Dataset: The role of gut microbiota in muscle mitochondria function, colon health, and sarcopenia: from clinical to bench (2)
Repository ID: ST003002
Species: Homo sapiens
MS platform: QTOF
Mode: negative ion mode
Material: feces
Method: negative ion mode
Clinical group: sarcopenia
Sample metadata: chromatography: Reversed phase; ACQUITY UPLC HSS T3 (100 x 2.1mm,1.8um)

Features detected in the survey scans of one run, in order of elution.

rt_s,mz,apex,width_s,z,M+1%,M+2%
133,186.883,4.0e2,21,-,-,-
133,139.872,3.1e2,4,-,-,-
133,189.076,1.0e3,3,-,-,-
134,223.848,8.5e2,41,-,-,-
134,187.061,4.2e2,3,-,-,-
134,80.966,2.8e2,5,-,-,-
134,157.014,3.5e2,2,-,-,-
135,142.033,7.1e2,4,-,-,-
135,186.023,7.0e2,4,-,-,-
135,189.040,4.6e2,2,-,-,-
135,233.103,4.2e2,3,-,-,-
135,97.960,4.1e2,9,-,-,-
135,173.082,2.5e2,3,-,-,-
136,135.045,3.7e2,2,-,-,-
136,201.024,3.1e2,12,-,-,-
136,1036.992,2.8e2,4,-,-,-
136,159.032,9.2e2,4,-,-,-
136,117.035,6.9e2,3,-,-,-
136,251.030,6.7e2,3,-,-,-
136,472.157,6.2e2,3,-,-,-
136,176.036,4.0e2,3,-,-,-
137,203.832,3.0e2,4,-,-,-
137,262.986,7.8e2,7,-,-,-
137,184.884,5.2e2,39,-,-,-
137,167.908,3.4e2,13,-,-,-
137,166.865,3.0e2,7,-,-,-
137,214.880,2.8e2,7,-,-,-
138,545.127,9.5e2,3,-,-,-
138,99.009,3.6e2,2,-,-,-
139,254.067,6.3e2,3,-,-,-
139,220.084,4.2e2,2,-,-,-
139,124.041,3.6e2,3,-,-,-
139,391.111,6.3e2,2,-,-,-
140,137.024,7.0e2,5,-,-,-
140,280.030,3.8e2,2,-,-,-
140,124.052,3.5e2,2,-,-,-
140,254.949,4.2e2,21,-,-,-
140,97.960,2.9e2,3,-,-,-
141,259.129,4.7e2,2,-,-,-
141,217.859,2.5e2,5,-,-,-
141,216.124,9.1e2,3,-,-,-
141,115.040,3.3e2,8,-,-,-
142,123.045,1.3e3,3,-,-,-
142,209.949,5.9e2,41,-,-,-
142,168.031,5.4e2,3,-,-,-
142,207.107,4.5e2,3,-,-,-
142,109.030,4.2e2,3,-,-,-
142,1036.993,2.4e2,4,-,-,-
143,243.135,1.2e3,3,-,-,-
143,187.098,5.0e2,3,-,-,-
143,284.124,4.6e2,3,-,-,-
143,255.936,4.1e2,12,-,-,-
144,251.096,1.3e3,3,-,-,-
144,229.155,6.9e2,3,-,-,-
144,130.943,3.5e2,7,-,-,-
145,131.071,1.3e3,23,-,-,-
145,97.961,3.8e2,5,-,-,-
146,187.061,5.7e2,6,-,-,-
146,194.046,1.1e3,4,-,-,-
146,200.030,1.1e3,3,-,-,-
146,319.011,4.7e2,2,-,-,-
146,369.037,2.6e2,3,-,-,-
147,396.954,1.1e3,3,-,-,-
147,518.155,9.7e2,2,-,-,-
147,382.998,9.3e2,3,-,-,-
147,146.082,8.3e2,2,-,-,-
147,333.062,7.7e2,3,-,-,-
147,84.046,7.6e2,2,-,-,-
147,130.052,5.4e2,2,-,-,-
147,86.062,5.1e2,2,-,-,-
147,189.077,9.3e2,3,-,-,-
147,314.121,8.2e2,3,-,-,-
147,360.978,7.7e2,2,-,-,-
147,292.074,5.1e2,3,-,-,-
147,354.988,4.9e2,2,-,-,-
147,368.034,4.8e2,3,-,-,-
147,348.027,3.8e2,2,-,-,-
148,983.990,2.5e2,8,-,-,-
149,343.116,8.5e2,3,-,-,-
149,450.144,5.0e2,3,-,-,-
149,184.884,4.8e2,4,-,-,-
149,185.875,3.4e2,4,-,-,-
149,379.091,3.3e2,2,-,-,-
149,255.936,3.2e2,2,-,-,-
149,181.051,5.4e2,4,-,-,-
149,88.041,4.3e2,2,-,-,-
149,187.098,3.6e2,5,-,-,-
150,227.904,2.8e2,3,-,-,-
150,99.045,5.6e2,5,-,-,-
150,1036.992,3.2e2,4,-,-,-
151,224.056,4.3e2,2,-,-,-
151,307.890,1.2e3,3,-,-,-
151,271.913,7.3e2,3,-,-,-
151,265.000,7.2e2,2,-,-,-
151,181.839,3.5e2,5,-,-,-
152,303.912,1.1e3,3,-,-,-
152,305.908,1.0e3,4,-,-,-
152,83.051,9.8e2,3,-,-,-
152,201.029,7.2e2,3,-,-,-
152,127.040,6.1e2,3,-,-,-
152,263.020,5.7e2,2,-,-,-
152,228.048,5.3e2,3,-,-,-
152,245.993,5.1e2,3,-,-,-
152,167.033,5.1e2,2,-,-,-
152,291.988,4.6e2,42,-,-,-
152,174.019,3.0e2,4,-,-,-
152,301.059,2.8e2,2,-,-,-
152,119.037,2.8e2,4,-,-,-
153,188.035,1.2e3,4,-,-,-
153,254.948,3.2e2,3,-,-,-
153,230.996,6.7e2,3,-,-,-
153,141.056,5.7e2,6,-,-,-
154,166.866,2.8e2,5,-,-,-
154,367.983,1.0e3,2,-,-,-
154,288.072,6.0e2,2,-,-,-
154,376.961,4.4e2,2,-,-,-
154,97.960,3.6e2,32,-,-,-
155,81.035,1.3e3,3,-,-,-
155,247.058,1.2e3,3,-,-,-
155,345.025,1.2e3,3,-,-,-
155,310.053,1.2e3,3,-,-,-
155,389.913,8.3e2,2,-,-,-
155,323.044,7.2e2,3,-,-,-
155,283.034,6.9e2,3,-,-,-
155,397.150,6.5e2,2,-,-,-
155,473.142,5.8e2,2,-,-,-
155,360.991,5.0e2,3,-,-,-
155,221.068,4.8e2,2,-,-,-
155,299.001,4.4e2,3,-,-,-
155,375.955,4.0e2,2,-,-,-
155,373.985,3.8e2,2,-,-,-
155,220.847,3.2e2,4,-,-,-
155,326.019,7.8e2,2,-,-,-
155,398.030,5.1e2,2,-,-,-
155,365.133,3.1e2,2,-,-,-
156,137.024,2.9e2,3,-,-,-
156,189.076,1.2e3,3,-,-,-
156,195.069,7.6e2,4,-,-,-
156,264.088,4.0e2,2,-,-,-
157,209.068,7.0e2,2,-,-,-
157,232.975,3.2e2,3,-,-,-
157,955.968,3.1e2,10,-,-,-
158,183.030,1.1e3,3,-,-,-
158,168.007,9.8e2,3,-,-,-
158,243.171,4.4e2,2,-,-,-
158,165.056,3.3e2,2,-,-,-
158,124.017,2.8e2,2,-,-,-
159,241.071,9.4e2,3,-,-,-
159,207.088,7.1e2,3,-,-,-
159,267.939,2.6e2,5,-,-,-
159,167.908,4.5e2,4,-,-,-
159,214.880,3.6e2,30,-,-,-
160,109.030,1.2e3,4,-,-,-
160,154.014,5.4e2,3,-,-,-
160,184.884,5.4e2,30,-,-,-
160,267.091,5.3e2,3,-,-,-
160,186.856,3.1e2,6,-,-,-
161,181.050,6.5e2,2,-,-,-
162,241.108,7.2e2,3,-,-,-
162,458.260,5.2e2,2,-,-,-
162,130.944,3.3e2,24,-,-,-
162,199.061,4.0e2,2,-,-,-
163,203.833,3.5e2,19,-,-,-
163,210.900,3.1e2,40,-,-,-
163,115.041,2.9e2,18,-,-,-
163,311.113,9.2e2,4,-,-,-
164,145.051,8.9e2,4,-,-,-
164,239.129,8.3e2,4,-,-,-
164,145.862,4.4e2,37,-,-,-
164,981.015,4.0e2,151,-,-,-
164,101.061,3.0e2,2,-,-,-
164,181.839,4.5e2,28,-,-,-
164,524.181,3.9e2,2,-,-,-
164,159.066,2.9e2,7,-,-,-
165,255.124,9.4e2,3,-,-,-
165,232.975,4.0e2,5,-,-,-
165,393.893,3.8e2,24,-,-,-
165,254.948,3.4e2,23,-,-,-
165,255.936,2.9e2,22,-,-,-
165,983.989,2.7e2,14,-,-,-
165,167.908,4.0e2,18,-,-,-
166,243.171,6.8e2,7,-,-,-
166,121.923,2.9e2,3,-,-,-
167,157.863,3.2e2,4,-,-,-
167,194.928,1.2e3,31,-,-,-
167,257.150,6.4e2,2,-,-,-
168,241.108,6.7e2,2,-,-,-
168,170.884,6.5e2,29,-,-,-
168,318.109,3.1e2,4,-,-,-
169,343.198,4.0e2,2,-,-,-
169,514.892,3.2e2,6,-,-,-
169,223.064,9.2e2,4,-,-,-
169,199.098,8.5e2,4,-,-,-
170,101.061,5.9e2,3,-,-,-
170,165.019,5.2e2,20,-,-,-
170,243.917,3.0e2,8,-,-,-
170,1036.993,2.4e2,4,-,-,-
170,440.182,6.2e2,4,-,-,-
170,80.966,2.7e2,6,-,-,-
171,254.176,1.0e3,5,-,-,-
